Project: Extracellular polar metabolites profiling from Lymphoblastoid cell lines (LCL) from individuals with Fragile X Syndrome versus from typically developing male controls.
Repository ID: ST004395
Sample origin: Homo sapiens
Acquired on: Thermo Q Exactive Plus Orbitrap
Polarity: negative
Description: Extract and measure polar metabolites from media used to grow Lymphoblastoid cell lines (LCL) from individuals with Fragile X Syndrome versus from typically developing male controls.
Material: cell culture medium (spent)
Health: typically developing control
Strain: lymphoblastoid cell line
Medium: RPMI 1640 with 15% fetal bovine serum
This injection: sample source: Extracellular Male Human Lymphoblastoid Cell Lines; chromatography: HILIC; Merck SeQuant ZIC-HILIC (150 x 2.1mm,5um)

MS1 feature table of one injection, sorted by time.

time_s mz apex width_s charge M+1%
603 142.040 5.9e4 9 - -
604 212.093 7.2e4 10 - -
604 162.077 5.3e4 14 - -
604 82.953 4.8e4 61 - -
606 91.029 4.1e5 6 - -
606 193.072 5.5e4 16 - -
606 131.045 5.4e4 12 - -
609 335.157 1.3e5 14 - -
609 289.115 7.8e4 10 1 9
609 298.818 5.0e4 26 - -
610 91.029 3.6e5 9 - -
610 352.850 5.7e4 31 - -
612 116.070 3.6e5 48 - -
612 274.872 2.8e5 55 - -
612 293.136 1.4e5 13 - -
612 456.847 5.3e4 45 - -
612 72.008 4.7e4 32 - -
613 76.969 3.8e5 15 - -
613 275.872 6.0e4 43 - -
616 336.887 1.4e5 52 - -
617 220.899 6.9e4 42 - -
619 98.023 3.7e5 17 - -
619 230.997 6.4e4 16 - -
619 220.064 4.8e4 12 - -
622 118.040 4.4e5 51 - -
622 216.089 1.6e5 25 - -
622 214.073 1.1e5 33 - -
622 196.062 1.0e5 32 - -
622 89.013 8.8e4 26 - -
622 119.060 8.2e4 52 - -
622 156.056 8.2e4 33 - -
622 191.057 7.4e4 47 - -
622 204.088 7.0e4 26 - -
622 164.082 6.4e4 32 - -
622 356.862 4.8e4 49 - -
622 188.093 4.7e4 9 - -
622 275.089 7.2e4 10 1 7
622 259.013 5.4e4 17 - -
623 440.133 2.8e5 12 1 21
623 219.562 2.0e5 13 - -
623 118.997 1.9e5 16 - -
623 368.059 1.0e5 10 - -
623 136.006 5.9e4 17 - -
625 216.853 2.6e5 41 - -
626 238.910 5.3e4 41 - -
628 294.832 1.8e5 32 - -
628 160.062 7.4e4 32 - -
628 135.030 7.1e4 15 - -
628 140.045 5.2e4 36 - -
629 205.072 6.4e4 39 - -
629 162.077 6.3e4 32 - -
629 90.922 4.9e4 54 - -
629 665.215 4.7e4 22 - -
631 217.853 6.0e4 39 - -
632 146.045 4.0e5 13 - -
632 117.927 3.7e5 74 - -
632 195.905 3.4e5 33 - -
632 272.883 2.8e5 29 - -
632 168.980 1.7e5 20 - -
632 146.071 1.2e5 44 - -
632 192.911 1.2e5 32 - -
632 190.035 9.8e4 12 - -
632 158.943 8.3e4 39 - -
632 139.039 7.9e4 12 - -
632 182.046 5.8e4 23 - -
632 199.073 5.4e4 32 - -
632 295.831 5.2e4 34 - -
632 136.961 4.8e4 48 - -
633 91.029 4.5e5 19 - -
633 161.913 1.2e5 36 - -
633 199.062 7.3e4 23 - -
633 155.035 7.0e4 26 - -
633 148.062 6.0e4 23 - -
633 260.892 5.2e4 31 - -
635 187.024 7.7e4 15 - -
635 143.034 6.8e4 20 - -
635 273.883 6.2e4 27 - -
635 302.147 5.6e4 13 1 12
636 76.969 3.9e5 4 - -
636 146.965 4.9e4 20 - -
638 174.078 8.1e4 33 - -
639 205.035 1.5e5 16 - -
639 201.135 1.0e5 17 - -
639 115.919 7.0e4 35 - -
639 176.057 5.6e4 9 - -
639 147.030 5.3e4 22 - -
641 76.969 4.2e5 6 - -
641 91.029 3.9e5 6 - -
641 88.987 3.4e5 15 - -
641 169.051 6.7e4 44 - -
641 336.878 6.5e4 7 - -
641 181.071 6.3e4 9 - -
642 296.820 2.5e5 6 1 21
642 194.936 1.8e5 10 - -
642 85.998 4.8e4 48 - -
642 238.901 5.0e4 6 - -
644 216.918 1.9e5 9 - -
644 336.868 9.2e4 6 - -
644 287.008 7.1e4 13 1 8
644 158.934 5.4e4 10 - -
